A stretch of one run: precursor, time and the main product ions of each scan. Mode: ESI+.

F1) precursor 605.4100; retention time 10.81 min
	265.214; 59
	545.333; 24
	546.378; 185
	547.344; 1000
	548.308; 22

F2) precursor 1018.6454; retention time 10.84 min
	531.387; 984
	532.380; 841
	599.583; 340
	675.207; 310
	871.604; 518
	878.534; 600
	931.689; 443
	959.421; 535
	963.081; 397
	1000.328; 1000

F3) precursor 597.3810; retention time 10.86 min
	412.379; 454
	516.353; 396
	534.420; 423
	540.514; 289
	541.334; 559
	552.438; 1000
	553.802; 268
	579.484; 432
	580.279; 547
	588.645; 299

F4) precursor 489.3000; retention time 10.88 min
	319.110; 48
	320.113; 174
	321.116; 134
	375.171; 91
	376.176; 598
	377.179; 1000
	432.238; 40
	433.243; 142

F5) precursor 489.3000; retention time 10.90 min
	376.215; 64
	377.172; 119
	431.271; 28
	432.249; 318
	433.208; 1000
	433.917; 43

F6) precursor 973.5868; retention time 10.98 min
	263.038; 93
	319.189; 92
	375.118; 837
	431.271; 499
	487.255; 1000
	487.880; 57
	904.668; 37
	917.551; 41
	937.565; 62
	956.216; 51

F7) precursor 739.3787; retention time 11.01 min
	253.095; 347
	347.139; 288
	545.479; 897
	554.456; 851
	633.330; 337
	649.261; 590
	664.552; 357
	703.637; 348
	721.416; 337
	722.464; 1000

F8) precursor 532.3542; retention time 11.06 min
	319.110; 44
	375.173; 1000
	431.235; 795
	487.298; 295
	532.356; 57

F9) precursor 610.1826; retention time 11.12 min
	149.045; 174
	221.084; 294
	239.095; 132
	281.051; 177
	285.010; 354
	299.062; 230
	355.070; 1000
	400.985; 118
	415.037; 85
	418.995; 72

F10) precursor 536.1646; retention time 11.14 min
	149.045; 709
	167.056; 174
	221.084; 125
	281.051; 864
	299.062; 1000
	344.977; 355
	359.028; 121
	377.179; 106
	378.180; 137
	415.038; 192

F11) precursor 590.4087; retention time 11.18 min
	433.381; 441
	527.376; 691
	530.273; 606
	533.168; 612
	545.287; 791
	547.650; 587
	555.306; 369
	572.336; 595
	573.394; 1000
	574.348; 372

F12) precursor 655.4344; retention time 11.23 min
	215.203; 86
	341.362; 137
	371.360; 229
	470.492; 81
	543.303; 134
	545.437; 666
	597.273; 333
	599.293; 1000
	600.421; 202
	637.614; 198

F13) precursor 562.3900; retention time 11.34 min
	431.037; 113
	449.184; 120
	471.328; 136
	487.314; 428
	499.337; 251
	502.258; 96
	517.208; 1000
	526.218; 114
	544.492; 250
	545.495; 302

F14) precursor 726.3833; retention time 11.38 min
	477.267; 223
	541.451; 452
	585.601; 430
	628.507; 449
	663.386; 310
	664.696; 292
	666.915; 275
	691.492; 339
	708.454; 1000
	714.649; 315

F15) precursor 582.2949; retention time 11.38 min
	165.032; 32
	181.026; 51
	195.041; 257
	245.093; 39
	283.108; 28
	313.119; 56
	369.049; 79
	369.183; 82
	425.113; 1000
	481.175; 669

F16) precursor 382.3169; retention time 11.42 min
	103.032; 1000
	175.038; 575
	319.311; 150
	322.204; 44
	325.253; 58
	337.209; 491
	338.053; 52
	338.978; 43
	364.268; 275
	365.286; 139

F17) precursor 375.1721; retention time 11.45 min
	263.047; 512
	319.110; 1000
	375.173; 520

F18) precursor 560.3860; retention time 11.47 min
	463.338; 312
	479.331; 307
	483.244; 192
	487.325; 810
	497.385; 548
	504.203; 232
	515.395; 1000
	525.158; 188
	542.228; 773
	543.346; 508

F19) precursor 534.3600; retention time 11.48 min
	288.910; 95
	320.114; 83
	375.173; 191
	376.176; 869
	377.179; 1000
	432.238; 281
	433.241; 666
	474.871; 151
	489.304; 182
	492.880; 59

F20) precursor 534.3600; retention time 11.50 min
	431.344; 27
	432.286; 124
	433.263; 186
	487.336; 27
	488.408; 405
	489.329; 1000
	489.974; 63

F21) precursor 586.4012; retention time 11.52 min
	362.250; 87
	431.367; 171
	487.284; 1000
	499.793; 76
	522.799; 156
	523.465; 149
	526.638; 125
	541.252; 196
	568.386; 275
	569.455; 583

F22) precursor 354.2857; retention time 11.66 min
	103.051; 1000
	175.067; 766
	255.286; 36
	296.246; 26
	299.225; 22
	309.316; 76
	336.292; 125
	337.242; 312

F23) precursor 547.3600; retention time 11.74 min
	362.347; 167
	487.520; 68
	488.431; 72
	489.414; 85
	499.238; 45
	502.286; 1000
	503.166; 36
	529.412; 342
	530.470; 42
	538.686; 82

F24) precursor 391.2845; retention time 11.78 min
	113.072; 311
	148.940; 868
	166.950; 176
	260.998; 195
	279.098; 1000
	335.163; 46
	346.208; 52
	373.254; 77
	374.220; 58

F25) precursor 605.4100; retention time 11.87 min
	265.269; 50
	546.426; 181
	547.380; 1000
	587.226; 26

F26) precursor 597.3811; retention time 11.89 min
	356.329; 206
	423.287; 237
	449.135; 246
	482.222; 326
	534.387; 548
	541.460; 324
	552.454; 1000
	579.424; 934
	580.280; 554
	588.460; 217

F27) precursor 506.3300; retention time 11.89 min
	97.066; 45
	123.081; 43
	329.171; 34
	375.174; 70
	376.176; 446
	377.179; 729
	387.173; 67
	432.238; 288
	433.240; 1000
	489.304; 488

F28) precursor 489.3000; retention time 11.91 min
	104.022; 29
	190.823; 27
	248.278; 27
	319.109; 72
	320.112; 195
	321.115; 163
	375.174; 65
	376.176; 639
	377.179; 1000
	433.242; 83

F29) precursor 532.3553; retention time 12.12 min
	319.110; 48
	375.172; 1000
	431.235; 800
	487.297; 258
	532.355; 52

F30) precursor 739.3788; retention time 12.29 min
	545.377; 363
	553.399; 213
	628.221; 289
	641.472; 849
	676.603; 359
	679.534; 309
	696.563; 197
	703.142; 264
	721.252; 1000
	722.431; 535

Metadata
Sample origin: Mus musculus
Acquired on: LTQ Orbitrap Velos
Material: lung
Time: 2 days
Method: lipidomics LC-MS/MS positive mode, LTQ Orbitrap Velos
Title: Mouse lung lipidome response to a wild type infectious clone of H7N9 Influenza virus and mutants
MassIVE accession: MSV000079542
